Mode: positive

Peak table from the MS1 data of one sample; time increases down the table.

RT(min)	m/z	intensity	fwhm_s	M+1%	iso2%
7.69	728.523	9.4e3	3	39	-
7.69	193.159	8.6e3	3	-	-
7.69	341.162	8.5e3	5	-	-
7.69	147.115	8.3e3	3	-	-
7.69	163.147	7.7e3	3	-	-
7.69	207.173	7.7e3	3	17	-
7.69	734.566	7.5e3	24	-	-
7.69	740.553	7.5e3	3	-	-
7.69	461.187	7.2e3	3	19	-
7.69	133.100	7.1e3	3	-	-
7.69	179.142	6.9e3	3	-	-
7.69	792.588	6.3e3	3	-	-
7.69	221.227	6.1e3	3	-	-
7.69	941.609	6.1e3	3	64	48
7.69	543.478	6.0e3	2	32	-
7.69	259.242	6.0e3	3	-	-
7.69	744.565	4.8e3	18	-	-
7.69	119.085	4.7e3	3	-	-
7.69	105.069	4.6e3	3	-	-
7.69	575.504	4.5e3	6	-	-
7.69	818.599	4.5e3	3	28	-
7.69	359.241	3.6e3	11	-	-
7.69	365.201	3.6e3	5	-	-
7.69	803.522	3.6e3	3	-	-
7.69	109.101	3.5e3	3	-	-
7.69	685.386	3.4e3	3	-	-
7.69	622.428	3.1e3	3	-	-
7.69	797.624	3.0e3	4	-	-
7.69	858.593	2.7e3	3	-	-
7.69	280.098	2.6e3	2	-	-
7.69	747.488	2.6e3	4	-	-
7.69	751.538	2.5e3	3	-	-
7.69	95.085	2.5e3	4	-	-
7.69	820.516	2.5e3	4	-	-
7.69	322.274	2.5e3	3	-	-
7.69	385.180	2.5e3	4	-	-
7.69	478.337	2.5e3	2	-	-
7.69	149.132	7.4e3	3	-	-
7.69	303.218	6.8e3	3	-	-
7.69	135.116	5.2e3	4	-	-
7.69	775.367	5.2e3	3	35	49
7.69	599.503	5.1e3	4	39	-
7.69	700.489	4.7e3	3	36	-
7.69	473.140	4.6e3	2	-	-
7.69	701.357	4.5e3	3	40	43
7.69	165.128	4.3e3	3	-	-
7.69	121.100	4.1e3	3	-	-
7.69	414.270	4.0e3	9	-	-
7.69	334.165	4.0e3	4	-	-
7.69	953.564	3.4e3	2	46	85
7.69	874.553	2.6e3	3	-	-
7.69	605.440	2.5e3	6	-	-
7.69	718.575	2.5e3	30	-	-
7.69	935.594	2.5e3	3	-	-
7.70	546.487	8.4e3	3	39	-
7.70	406.264	5.8e3	33	-	-
7.70	849.544	3.0e3	4	-	-
7.71	379.282	1.6e4	3	17	-
7.71	362.244	5.1e3	8	-	-
7.71	743.556	2.7e3	3	-	-
7.71	301.076	9.6e3	8	-	-
7.71	283.261	5.8e3	3	-	-
7.71	675.487	5.4e3	3	42	-
7.71	715.442	3.2e3	3	-	-
7.72	441.253	1.5e4	3	21	-
7.72	425.277	5.4e3	3	30	-
7.72	659.509	4.2e3	3	42	-
7.72	227.627	2.6e3	2	-	-
7.73	407.315	1.4e4	3	23	-
7.73	363.266	4.6e3	3	50	-
7.73	909.540	2.9e3	17	50	-
7.73	308.295	2.5e3	4	-	-
7.73	649.468	4.8e3	3	37	-
7.73	716.551	2.7e3	4	-	-
7.74	415.236	1.4e4	3	21	-
7.74	399.257	4.5e3	5	-	-
7.74	205.633	3.2e3	3	32	-
7.74	597.341	2.8e3	19	-	-
7.74	355.282	2.5e3	5	-	-
7.74	353.266	1.3e4	3	-	-
7.74	350.255	3.0e3	3	-	-
7.74	218.151	3.0e3	26	-	-
7.74	239.234	2.5e3	3	-	-
7.76	672.526	2.9e3	3	38	-
7.76	425.214	2.8e3	2	-	-
7.77	166.106	3.6e3	3	-	-
7.78	687.479	3.1e3	11	49	-
7.78	796.626	2.5e3	5	-	-
7.78	381.204	2.6e3	3	-	-
7.79	166.103	3.6e3	4	-	-
7.79	210.127	4.3e3	2	-	-
7.79	280.098	3.3e3	3	-	-
7.80	199.188	7.8e3	140	-	-
7.80	229.142	4.4e3	3	-	-
7.80	220.026	3.0e3	3	-	-
7.80	584.472	5.1e3	3	26	-
7.80	731.532	2.7e3	4	-	-
7.81	375.226	6.8e3	3	-	-
7.81	331.263	4.9e3	3	-	-
7.81	589.429	2.6e3	3	-	-
